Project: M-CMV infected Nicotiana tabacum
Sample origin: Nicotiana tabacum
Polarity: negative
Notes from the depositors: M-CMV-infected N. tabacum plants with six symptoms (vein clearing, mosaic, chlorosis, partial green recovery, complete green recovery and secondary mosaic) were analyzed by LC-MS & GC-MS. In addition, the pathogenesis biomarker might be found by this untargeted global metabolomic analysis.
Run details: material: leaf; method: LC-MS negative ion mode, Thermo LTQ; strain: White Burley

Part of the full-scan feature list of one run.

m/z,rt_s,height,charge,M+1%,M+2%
289.2,228,3.9e3,-,-,-
983.3,228,2.3e3,1,47,25
852.5,228,1.6e3,-,-,-
444.4,228,1.5e3,-,-,-
788.3,228,1.2e3,-,-,-
696.2,228,1.1e3,-,-,-
366.9,228,1.0e3,-,-,-
514.4,228,9.9e2,-,-,-
443.2,228,8.9e2,-,-,-
815.6,228,8.5e2,-,-,-
453.3,229,2.6e3,1,40,-
820.4,229,2.6e3,-,-,-
313.2,229,1.8e3,-,-,-
502.0,229,1.5e3,-,-,-
775.4,229,1.4e3,1,68,-
399.4,229,1.3e3,-,-,-
236.3,229,9.6e2,-,-,-
788.6,229,9.5e2,-,-,-
386.7,229,9.4e2,-,-,-
563.6,229,7.6e2,-,-,-
307.2,229,2.6e3,1,30,-
282.4,229,1.4e3,-,-,-
698.3,229,1.0e3,-,-,-
353.1,229,9.1e2,-,-,-
401.4,230,5.8e3,1,14,-
857.3,230,2.8e3,1,51,-
329.4,230,1.2e3,-,-,-
439.1,230,1.2e3,-,-,-
510.6,230,1.1e3,-,-,-
441.0,230,1.1e3,-,-,-
280.5,230,1.1e3,-,-,-
319.4,230,9.7e2,-,-,-
873.4,230,8.5e2,-,-,-
894.5,230,8.2e2,-,-,-
878.3,230,7.8e2,-,-,-
534.5,230,7.6e2,-,-,-
685.5,230,2.3e3,1,65,-
632.5,230,1.2e3,1,66,-
561.4,230,1.1e3,1,53,-
339.2,231,3.0e3,1,30,-
468.3,231,9.8e2,-,-,-
323.3,231,8.8e2,-,-,-
265.1,231,8.5e2,-,-,-
635.6,231,7.3e2,-,-,-
357.3,231,5.2e3,1,14,-
413.1,231,3.8e3,-,-,-
636.6,231,1.9e3,1,44,-
424.4,231,1.7e3,-,-,-
528.4,231,1.0e3,-,-,-
740.5,231,9.7e2,-,-,-
505.0,231,8.5e2,-,-,-
539.4,231,8.3e2,-,-,-
590.5,231,7.4e2,-,-,-
391.2,232,3.8e3,1,17,-
739.2,232,3.0e3,-,-,-
412.4,232,2.9e3,-,-,-
405.3,232,2.1e3,-,-,-
475.0,232,2.0e3,1,40,-
527.3,232,1.8e3,-,-,-
432.1,232,1.7e3,-,-,-
236.9,232,1.7e3,-,-,-
794.5,232,1.4e3,1,40,-
433.3,232,1.3e3,-,-,-
407.3,232,1.2e3,-,-,-
734.0,232,1.0e3,-,-,-
447.1,232,8.2e2,-,-,-
453.2,232,3.1e3,-,-,-
515.2,232,2.4e3,-,-,-
228.3,232,2.3e3,-,-,-
743.5,232,1.3e3,-,-,-
405.1,232,1.2e3,-,-,-
744.5,232,1.0e3,-,-,-
701.4,232,9.9e2,1,58,-
509.4,232,9.8e2,-,-,-
850.3,232,8.2e2,-,-,-
833.4,232,8.0e2,-,-,-
496.9,232,7.8e2,-,-,-
580.7,232,7.4e2,-,-,-
301.3,233,4.1e3,-,-,-
650.2,233,1.9e3,1,43,-
188.1,233,1.2e3,-,-,-
487.3,233,9.1e2,-,-,-
592.5,233,7.7e2,-,-,-
206.4,233,1.7e3,-,-,-
334.4,233,1.1e3,-,-,-
656.4,233,7.5e2,-,-,-
491.4,233,7.5e2,-,-,-
997.6,233,7.5e2,-,-,-
228.9,234,4.0e3,-,-,-
542.0,234,2.1e3,-,-,-
350.5,234,1.3e3,-,-,-
258.9,234,1.1e3,-,-,-
537.4,234,8.9e2,-,-,-
609.1,234,8.4e2,-,-,-
927.1,234,8.3e2,-,-,-
314.4,234,7.9e2,-,-,-
805.4,234,5.5e3,1,44,12
449.2,234,5.3e3,1,30,-
542.7,234,4.7e3,1,26,-
413.3,234,3.5e3,-,-,-
